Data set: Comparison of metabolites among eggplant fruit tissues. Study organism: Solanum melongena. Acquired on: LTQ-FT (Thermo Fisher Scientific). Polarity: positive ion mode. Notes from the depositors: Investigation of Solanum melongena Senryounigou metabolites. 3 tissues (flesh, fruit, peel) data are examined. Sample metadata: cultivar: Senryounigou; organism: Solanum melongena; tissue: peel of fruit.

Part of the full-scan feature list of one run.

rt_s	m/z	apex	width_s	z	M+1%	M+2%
15	199.029	6.0e2	11	-	-	-
18	811.396	6.8e2	14	-	-	-
20	559.342	6.9e2	45	-	-	-
23	1125.685	6.7e2	17	-	-	-
23	1119.848	6.5e2	16	-	-	-
23	540.927	4.6e2	28	-	-	-
26	189.015	7.4e2	66	-	-	-
26	1103.752	6.3e2	77	-	-	-
29	224.186	1.4e3	50	-	-	-
29	324.207	8.2e2	49	-	-	-
29	266.226	5.4e2	42	-	-	-
29	249.202	5.3e2	25	-	-	-
32	266.235	1.4e3	25	-	-	-
32	198.185	1.2e3	28	-	-	-
32	280.249	7.3e2	23	-	-	-
32	810.294	5.7e2	20	-	-	-
35	1103.790	6.6e2	77	-	-	-
38	1146.804	6.4e2	35	-	-	-
38	1146.847	5.8e2	96	-	-	-
38	304.643	5.1e2	31	-	-	-
40	266.233	2.5e3	90	-	-	-
40	391.274	6.6e2	242	-	-	-
40	266.237	6.5e2	60	-	-	-
40	249.209	3.8e2	19	-	-	-
43	235.178	1.4e3	76	-	-	-
43	436.343	1.0e3	31	-	-	-
43	188.017	9.8e2	34	-	-	-
43	1139.700	6.0e2	78	1	91	-
43	380.018	4.8e2	25	-	-	-
43	377.045	4.1e2	20	-	-	-
46	294.264	1.3e3	80	-	-	-
46	379.029	7.3e2	39	-	-	-
46	304.648	4.3e2	60	-	-	-
49	378.015	1.5e3	14	-	-	-
49	377.041	1.2e3	38	-	-	-
49	1121.735	9.3e2	52	-	-	-
51	198.185	1.0e3	35	-	-	-
51	608.273	8.0e2	20	-	-	-
54	1134.748	6.0e2	29	-	-	-
54	551.331	4.2e2	23	-	-	-
57	1147.671	4.8e2	32	-	-	-
57	199.029	4.1e2	15	-	-	-
60	378.016	1.6e3	35	-	-	-
60	378.054	4.7e2	57	-	-	-
60	609.334	4.3e2	26	-	-	-
60	625.221	3.2e2	52	-	-	-
63	540.947	1.8e3	73	-	-	-
66	1123.732	6.9e2	15	-	-	-
69	280.248	5.3e2	32	-	-	-
72	541.282	8.2e2	52	-	-	-
72	405.208	4.9e2	48	-	-	-
72	379.031	4.6e2	80	-	-	-
75	608.775	7.9e2	17	-	-	-
75	377.031	5.7e2	24	-	-	-
78	117.589	4.8e2	48	-	-	-
78	376.058	3.8e2	65	-	-	-
78	551.342	3.7e2	17	-	-	-
78	540.593	3.4e2	24	-	-	-
81	391.291	6.7e2	257	-	-	-
81	1119.858	4.7e2	112	-	-	-
81	379.048	3.6e2	30	-	-	-
84	377.042	7.3e2	30	-	-	-
84	812.420	6.9e2	178	-	-	-
84	379.045	4.8e2	75	-	-	-
84	810.310	3.3e2	39	-	-	-
87	266.228	4.5e2	68	-	-	-
87	540.624	3.6e2	39	-	-	-
87	304.629	3.4e2	18	-	-	-
87	379.033	2.9e2	43	-	-	-
90	551.372	3.7e2	25	-	-	-
93	469.354	1.3e3	54	-	-	-
93	378.016	1.1e3	31	-	-	-
93	324.207	1.0e3	45	-	-	-
93	810.809	3.2e2	47	-	-	-
97	1119.777	8.8e2	45	-	-	-
97	236.178	3.4e2	49	-	-	-
97	811.875	3.2e2	47	-	-	-
100	608.274	7.1e2	40	-	-	-
100	1494.481	6.2e2	88	-	-	-
100	1146.668	4.5e2	60	-	-	-
100	266.236	3.8e2	56	-	-	-
100	378.007	2.9e2	31	-	-	-
100	1101.502	2.9e2	19	-	-	-
103	392.289	6.9e2	37	-	-	-
106	391.269	3.3e2	25	-	-	-
109	811.330	4.7e2	151	-	-	-
109	1119.601	3.6e2	60	-	-	-
115	324.207	9.3e2	29	-	-	-
115	377.043	8.9e2	80	-	-	-
115	810.291	3.1e2	59	-	-	-
118	376.019	9.5e2	19	-	-	-
118	625.303	3.7e2	60	-	-	-
121	198.185	7.3e2	41	-	-	-
121	1119.557	4.9e2	140	-	-	-
121	405.210	2.6e2	29	-	-	-
125	608.775	6.0e2	22	-	-	-
125	810.789	4.5e2	32	-	-	-
125	188.018	3.8e2	29	-	-	-
125	436.330	2.0e2	19	-	-	-
128	1121.728	4.2e2	35	-	-	-
131	380.012	3.8e2	79	-	-	-
131	188.014	2.5e2	16	-	-	-
141	249.206	1.3e3	35	-	-	-
141	436.343	1.1e3	42	-	-	-
141	811.945	3.8e2	91	-	-	-
141	1123.734	2.7e2	41	-	-	-
144	224.186	5.1e2	45	-	-	-
144	266.227	3.2e2	86	-	-	-
144	378.054	3.0e2	35	-	-	-
147	304.629	2.5e2	35	-	-	-
150	1102.615	5.4e2	66	1	65	-
153	391.277	4.0e2	26	-	-	-
153	304.648	3.0e2	35	-	-	-
153	1121.745	3.0e2	32	-	-	-
157	378.016	1.1e3	51	-	-	-
157	608.270	4.4e2	38	-	-	-
160	198.185	6.9e2	63	-	-	-
160	612.209	5.7e2	64	-	-	-
160	249.209	2.3e2	35	-	-	-
163	609.216	3.8e2	51	-	-	-
163	405.208	2.9e2	35	-	-	-
163	810.308	2.8e2	16	2	103	-
163	1123.515	2.4e2	19	-	-	-
166	1119.695	1.0e3	22	-	-	-
166	1139.557	3.7e2	22	-	-	-
166	379.048	3.0e2	48	-	-	-
166	249.200	2.9e2	53	-	-	-
169	641.272	4.4e2	29	-	-	-
169	391.263	3.4e2	88	-	-	-
172	570.828	7.0e2	117	-	-	-
175	1118.772	1.3e3	22	-	-	-
175	376.019	1.1e3	91	-	-	-
175	236.185	7.9e2	15	-	-	-
175	405.197	7.8e2	38	-	-	-
175	1103.792	4.1e2	38	-	-	-
175	469.363	3.0e2	32	-	-	-
175	551.338	2.3e2	41	-	-	-
178	382.030	6.4e2	16	-	-	-
178	224.186	5.3e2	114	-	-	-
178	1118.895	4.4e2	59	-	-	-
178	625.261	3.5e2	54	-	-	-
181	1140.565	2.0e2	28	-	-	-
184	391.295	6.1e2	63	-	-	-
184	559.855	4.2e2	47	-	-	-
188	308.001	6.0e2	31	-	-	-
191	266.235	4.7e2	31	-	-	-
191	188.013	2.6e2	22	-	-	-
194	625.303	3.5e2	88	-	-	-
194	1101.863	3.5e2	47	-	-	-
194	436.337	3.4e2	25	-	-	-
194	609.175	2.9e2	25	-	-	-
197	436.343	1.3e3	69	-	-	-
197	1119.602	4.3e2	92	-	-	-
197	540.592	4.1e2	18	-	-	-
197	811.352	3.9e2	187	-	-	-
197	610.208	3.2e2	47	-	-	-
200	1119.644	5.8e2	82	-	-	-
200	1121.733	5.8e2	66	-	-	-
200	609.218	5.2e2	22	-	-	-
200	610.270	4.1e2	76	-	-	-
200	304.648	3.9e2	63	-	-	-
204	379.039	1.7e3	63	-	-	-
204	378.016	9.9e2	38	-	-	-
204	810.896	9.4e2	101	-	-	-
204	324.207	8.8e2	130	-	-	-
204	1119.778	8.0e2	31	-	-	-
204	405.197	6.1e2	12	-	-	-
204	810.808	3.7e2	54	-	-	-
204	309.998	3.0e2	44	-	-	-
204	810.787	2.4e2	18	-	-	-
207	1146.665	4.7e2	75	-	-	-
207	551.364	4.0e2	40	2	74	-
210	625.291	5.6e2	140	-	-	-
210	1140.619	3.1e2	54	-	-	-
213	378.016	1.0e3	70	-	-	-
213	376.032	7.9e2	111	-	-	-
213	1147.810	3.7e2	31	-	-	-
213	391.269	3.0e2	15	-	-	-
213	378.056	2.9e2	28	-	-	-
216	198.185	7.4e2	66	-	-	-
216	570.326	4.6e2	60	-	-	-
216	559.342	4.6e2	133	-	-	-
216	609.207	3.3e2	47	-	-	-
216	391.299	3.2e2	16	-	-	-
219	308.001	4.3e2	25	-	-	-
219	1103.788	3.5e2	86	-	-	-
222	249.206	9.8e2	19	-	-	-
222	376.019	8.9e2	32	1	24	-
222	405.448	6.8e2	50	-	-	-
222	1361.768	3.7e2	31	-	-	-
226	469.354	1.4e3	150	-	-	-
226	818.413	4.9e2	69	-	-	-
226	811.947	3.1e2	66	-	-	-
229	405.454	5.3e2	50	-	-	-
229	1146.846	5.1e2	107	-	-	-
232	608.274	7.2e2	25	-	-	-
232	551.875	3.1e2	38	-	-	-
235	236.184	9.5e2	54	-	-	-
235	198.185	5.9e2	29	-	-	-
235	266.234	5.2e2	19	-	-	-
